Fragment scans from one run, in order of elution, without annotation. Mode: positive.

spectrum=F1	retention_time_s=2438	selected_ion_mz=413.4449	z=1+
peak_mz	I [%]
397.2932	7
396.3917	70
395.3335	100
379.3877	5
369.4432	7
368.3518	19
367.3558	10
357.2911	13
353.3607	17
351.3146	5
339.2847	7
329.3521	17
313.2110	6
302.0543	7
301.1001	45
287.2766	11
283.1319	5
281.3248	5
269.0661	10
267.2081	9
245.2465	31
227.2661	9
219.2317	7
217.0390	11
203.2353	10
171.0222	5
149.0788	8
139.0819	5

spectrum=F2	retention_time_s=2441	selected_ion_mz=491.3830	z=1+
peak_mz	I [%]
474.4041	11
473.4022	100
455.4718	9
445.3713	7
435.2914	9
433.4878	16
431.5098	13

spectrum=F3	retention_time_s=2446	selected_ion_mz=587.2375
peak_mz	I [%]
570.1414	100
568.9916	8
342.1010	5
250.2068	15
211.2659	9

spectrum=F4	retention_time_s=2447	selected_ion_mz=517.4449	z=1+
peak_mz	I [%]
502.3835	13
499.4348	6
445.3888	4
406.3193	8
405.2989	100
363.3220	14

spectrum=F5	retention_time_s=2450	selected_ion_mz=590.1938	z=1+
peak_mz	I [%]
581.6255	6
578.4174	5
573.5156	100
572.5513	63
571.7134	35
559.7503	4
558.5852	5
555.2455	7
554.4962	10
553.5549	4
545.2157	31
533.7703	9
532.5159	18
531.4703	23
530.4991	11
529.1115	9
501.4983	4
492.4578	4
490.4390	4
478.5557	5
467.0919	5
447.3297	4
422.3662	4
342.2966	4
265.3061	6
240.1131	8
181.0977	9
143.0173	5

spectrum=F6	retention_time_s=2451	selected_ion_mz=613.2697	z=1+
peak_mz	I [%]
596.3984	71
595.5530	100
594.7765	36
581.6433	10
577.7285	7
568.6273	14
557.3046	69
555.4185	22
553.5316	23
550.5844	9
537.4920	9
532.5566	10
517.5653	9
497.3839	11
494.3421	8
492.4658	9
475.2453	8
359.2165	8
357.1859	8
356.1221	19
340.0128	12
327.3125	33
312.2615	13
300.3615	10
265.3231	8
264.2786	10
221.0853	9
205.1766	8

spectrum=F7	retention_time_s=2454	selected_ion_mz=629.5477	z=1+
peak_mz	I [%]
612.5802	5
611.6096	5
518.5319	6
517.3624	12
345.2941	6
343.3875	7
342.2815	14
341.3168	100
316.3204	17
315.3422	57
314.3695	41
271.3033	6

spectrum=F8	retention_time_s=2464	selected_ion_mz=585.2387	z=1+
peak_mz	I [%]
568.1256	100
566.6906	5
339.9507	11
211.2114	18

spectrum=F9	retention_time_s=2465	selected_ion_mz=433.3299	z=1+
peak_mz	I [%]
415.3804	5
307.2157	24
293.1631	18
289.1844	100
288.2631	6
275.0993	83
149.0885	7
141.1107	79
127.1347	76
99.1052	18
85.1199	43

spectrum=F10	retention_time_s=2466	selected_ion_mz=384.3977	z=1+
peak_mz	I [%]
366.3725	100
342.3728	6
328.3584	9
324.3640	6
323.3305	67
310.3099	37
240.2305	4

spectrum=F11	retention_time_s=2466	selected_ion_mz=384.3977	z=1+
peak_mz	I [%]
367.3599	10
366.3878	100
323.3592	21

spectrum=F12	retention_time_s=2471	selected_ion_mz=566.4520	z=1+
peak_mz	I [%]
566.4468	100
549.4301	39
548.4673	73
547.7697	9
536.5958	4
534.5599	8
531.4330	8
530.4833	16
521.5316	20
511.3233	13
510.4158	6
508.4948	17
507.4630	5
506.3747	7
505.2717	5
503.5171	9
502.4994	5
489.5310	5
483.3279	4
478.4474	9
439.8746	7
394.4358	4
380.3601	5
339.7910	4
326.3492	4
267.1064	4
184.0976	7
123.1667	7

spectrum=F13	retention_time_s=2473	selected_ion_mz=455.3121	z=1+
peak_mz	I [%]
438.4110	51
437.4195	100
436.5065	20
423.3937	12
413.3989	58
410.4988	31
409.4520	10
400.0493	15
399.1810	82
395.3912	11
385.4455	20
371.3598	11
343.3517	10
329.2462	34
315.1765	28
287.2848	26
245.1882	21
239.2600	17
216.2216	15
203.2050	11
183.2054	10
175.0894	11

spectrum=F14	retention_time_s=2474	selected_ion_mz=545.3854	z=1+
peak_mz	I [%]
527.3699	9
502.3318	14
500.3353	50
471.3003	45
444.2740	100
443.2719	24
441.2897	7
415.2398	70
359.1722	7
347.1760	23
306.0838	6
291.1116	10
285.1206	6
282.6884	6
279.7093	7
210.1842	7
180.8675	7
157.8080	6
152.9292	7
126.8778	7
123.1170	8
123.0856	5

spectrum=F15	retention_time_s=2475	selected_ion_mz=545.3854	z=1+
peak_mz	I [%]
528.4424	8
527.4365	62
513.4960	5
509.5183	8
502.4647	7
500.3777	100
490.2474	6
489.3123	64
487.4241	10
471.3218	14
459.3824	9
403.4450	4
307.2680	4
233.1586	4

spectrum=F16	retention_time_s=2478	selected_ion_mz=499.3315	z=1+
peak_mz	I [%]
499.3321	18
443.2701	100
387.2073	26

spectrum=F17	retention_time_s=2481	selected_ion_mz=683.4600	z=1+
peak_mz	I [%]
666.4171	100
665.7309	23
664.8027	6
638.5181	9
625.5476	6
624.4940	52
623.6579	14
571.5244	4
552.9728	4
429.1442	10
370.4211	20
314.3804	10

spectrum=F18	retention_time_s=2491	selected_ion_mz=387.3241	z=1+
peak_mz	I [%]
370.4153	5
369.3288	10
331.2749	7
243.1117	16
219.1857	11
217.2391	8
202.1285	6
201.1453	100
173.1741	7

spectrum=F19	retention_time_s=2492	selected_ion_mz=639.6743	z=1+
peak_mz	I [%]
622.5397	47
621.3284	51
604.5247	10
594.6053	13
593.2141	8
584.3544	44
583.3216	100
581.6389	31
579.4433	15
576.6501	7
565.4554	21
558.7112	7
551.7308	11
528.3961	7
527.4000	10
512.1921	7
509.3588	11
506.4623	8
465.4697	8
463.5574	8
439.2085	7
409.4004	7
353.3931	8
340.0939	15
339.2760	8
326.4000	17
314.3127	32
283.3341	6

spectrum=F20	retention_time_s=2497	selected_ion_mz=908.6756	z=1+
peak_mz	I [%]
891.7176	21
879.1464	5
649.6027	96
648.5969	10
627.6976	8
515.3671	5
282.9863	21
255.2123	100
227.1979	71

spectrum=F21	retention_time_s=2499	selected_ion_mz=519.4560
peak_mz	I [%]
504.4839	19
502.5395	5
501.5738	35
463.4362	4
407.4512	100
406.3730	61

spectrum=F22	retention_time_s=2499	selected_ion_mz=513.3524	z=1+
peak_mz	I [%]
457.2852	100
401.2227	56
345.1608	11

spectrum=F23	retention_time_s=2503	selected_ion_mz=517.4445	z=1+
peak_mz	I [%]
502.4645	12
445.4569	4
405.3535	100
363.3341	14

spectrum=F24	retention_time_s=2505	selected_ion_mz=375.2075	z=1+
peak_mz	I [%]
375.2074	100
319.1452	92
263.0827	28

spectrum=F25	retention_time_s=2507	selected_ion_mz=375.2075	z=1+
peak_mz	I [%]
357.3131	7
320.1778	13
319.1737	100

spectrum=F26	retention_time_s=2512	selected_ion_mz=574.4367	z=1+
peak_mz	I [%]
565.9372	5
557.3806	31
556.4499	100
555.5408	17
539.4410	13
538.7330	4
529.3768	8
528.6469	5
519.3719	4
518.3885	23
517.5706	11
516.5112	12
515.4677	6
511.5148	9
487.3797	33
486.4860	5
476.3244	6
462.3483	6
433.3488	4
432.5298	4
421.4049	5
420.4707	15
338.2831	4
337.2310	5

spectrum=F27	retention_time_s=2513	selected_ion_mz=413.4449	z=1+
peak_mz	I [%]
396.3961	42
395.3987	100
385.4372	9
377.3093	9
371.4152	11
370.4285	6
368.3961	10
367.4027	25
366.4276	18
357.3038	35
356.2978	9
354.3559	7
343.3431	11
339.4174	8
325.3010	7
313.3373	11
302.2325	15
301.1281	57
287.3162	10
283.3200	20
273.1580	8
269.2801	16
255.1880	13
245.2006	12
217.2054	8
203.1835	11
171.1026	7
111.1365	12

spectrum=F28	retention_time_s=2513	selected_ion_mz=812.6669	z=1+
peak_mz	I [%]
627.5309	10
605.5490	6
487.3323	26
431.2697	86
375.2073	100
326.3412	97
319.1454	6
207.9978	20
184.0731	18

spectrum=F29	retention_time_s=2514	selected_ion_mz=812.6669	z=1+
peak_mz	I [%]
627.5983	32
487.3610	100
431.2894	11
326.3936	45

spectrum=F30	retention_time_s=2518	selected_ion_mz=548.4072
peak_mz	I [%]
531.4744	14
530.4186	100
503.4075	10
394.4445	29
376.4563	4
210.1739	4

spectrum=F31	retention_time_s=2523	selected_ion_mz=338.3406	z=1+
peak_mz	I [%]
321.9818	5
321.3402	100
320.3293	13
303.3637	43
254.2693	13
240.2666	11
226.2412	8
212.1885	10
184.2370	5
139.1238	4
135.1513	5

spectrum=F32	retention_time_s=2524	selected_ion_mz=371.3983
peak_mz	I [%]
356.1053	18
355.0624	100
353.3895	27
326.4061	9
259.1860	12
203.2057	4
147.0053	6

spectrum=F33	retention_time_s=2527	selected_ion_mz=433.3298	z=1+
peak_mz	I [%]
415.3503	11
307.2047	26
293.1689	25
289.1302	97
275.0677	100
195.1083	4
149.0258	18
141.1539	73
127.1316	72
99.1197	17

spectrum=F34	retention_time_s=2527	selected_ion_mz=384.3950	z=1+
peak_mz	I [%]
366.3722	100
342.3716	5
324.3623	12
323.3303	33
310.3098	38

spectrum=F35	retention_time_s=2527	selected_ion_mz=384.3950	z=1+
peak_mz	I [%]
367.4064	7
366.3814	100
323.3423	10
310.3394	8

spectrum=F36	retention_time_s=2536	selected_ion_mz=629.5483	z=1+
peak_mz	I [%]
612.6252	4
611.5900	8
518.4407	4
517.4431	14
345.2950	6
343.3712	8
342.3489	12
341.3547	100
314.3799	56
271.3294	6

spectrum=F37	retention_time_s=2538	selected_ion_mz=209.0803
peak_mz	I [%]
191.1209	100
167.0575	52
149.0297	95
139.0939	6

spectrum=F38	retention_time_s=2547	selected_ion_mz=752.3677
peak_mz	I [%]
735.6835	8
734.7520	24
717.6309	17
707.6130	31
689.6357	8
671.7243	8
665.5186	6
651.3903	5
615.3871	5
611.4799	13
567.6392	6
537.5883	4
498.4363	13
497.5082	9
496.4742	6
479.5221	5
392.3426	17
364.3429	12
184.1317	100

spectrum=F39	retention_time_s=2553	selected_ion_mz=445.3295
peak_mz	I [%]
333.2750	9
314.3412	39
193.0857	7
149.0230	12
132.1380	100

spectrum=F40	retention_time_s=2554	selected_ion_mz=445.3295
peak_mz	I [%]
429.0570	20
428.3453	7
427.3772	55
389.3080	16
377.3977	4
333.2596	16
307.2263	55
305.2018	16
289.1539	39
287.0102	26
221.2801	7
193.1242	7
189.2034	6
149.0510	13
141.1147	34
132.1518	100
85.1056	7
83.1197	5

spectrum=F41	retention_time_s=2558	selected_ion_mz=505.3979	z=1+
peak_mz	I [%]
496.9180	5
488.4152	16
487.3786	100
469.5253	12
459.3624	10
449.3615	52
448.3308	18
447.3112	7
445.4267	7
417.3271	4
407.2479	7
393.2811	4
351.3423	8

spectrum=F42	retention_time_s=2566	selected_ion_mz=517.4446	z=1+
peak_mz	I [%]
502.4393	12
445.4443	5
405.3344	100
363.3336	14

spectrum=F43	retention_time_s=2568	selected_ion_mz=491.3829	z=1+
peak_mz	I [%]
474.4765	9
473.4492	100
446.4488	11
445.7551	5
435.2814	17
433.4139	11
431.3800	7
417.4814	5
165.2077	4
123.1095	5

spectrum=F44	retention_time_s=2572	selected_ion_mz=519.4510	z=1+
peak_mz	I [%]
504.4351	19
501.3728	28
447.3717	4
407.3157	100
406.3421	73
405.2746	10
365.3506	14
364.3378	10
363.4006	4

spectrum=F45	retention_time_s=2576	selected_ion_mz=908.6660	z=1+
peak_mz	I [%]
891.6547	23
890.6795	5
649.5386	25
648.5370	5
283.1355	11
255.1905	100
227.1438	67

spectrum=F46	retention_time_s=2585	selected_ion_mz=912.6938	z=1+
peak_mz	I [%]
283.0184	6
255.2315	100
227.2002	96

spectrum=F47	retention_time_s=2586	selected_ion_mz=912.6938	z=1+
peak_mz	I [%]
895.7661	7
652.6143	19
651.7327	5
299.2687	4
283.0721	9
255.2387	100
227.1984	67

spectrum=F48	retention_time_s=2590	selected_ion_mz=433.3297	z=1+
peak_mz	I [%]
415.4477	14
307.1924	25
293.1595	27
289.1574	86
288.1086	5
275.1192	100
195.2005	4
149.0303	37
141.1154	71
127.1156	66
99.1246	14
85.1136	40

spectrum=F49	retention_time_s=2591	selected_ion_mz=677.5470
peak_mz	I [%]
186.0773	14
185.0766	29
184.0731	100

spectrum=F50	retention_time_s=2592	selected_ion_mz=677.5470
peak_mz	I [%]
659.5557	18
186.0725	15
185.0495	31
184.0196	100

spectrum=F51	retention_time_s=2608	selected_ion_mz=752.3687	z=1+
peak_mz	I [%]
743.6931	8
735.5453	11
734.6660	22
717.6765	5
716.6923	4
714.0919	4
708.9543	6
707.5782	5
694.5613	8
693.5685	7
654.7937	4
611.5750	9
544.8444	5
498.3994	8
497.3845	9
496.4114	4
392.4587	10
363.9786	6
361.3302	4
184.0063	100

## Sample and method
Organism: Homo sapiens
MS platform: LTQ Orbitrap Velos
Material: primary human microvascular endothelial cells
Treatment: icMERS-CoV infection
Extract: MPLEx chloroform phase (lipids)
Time: 0 h
Method: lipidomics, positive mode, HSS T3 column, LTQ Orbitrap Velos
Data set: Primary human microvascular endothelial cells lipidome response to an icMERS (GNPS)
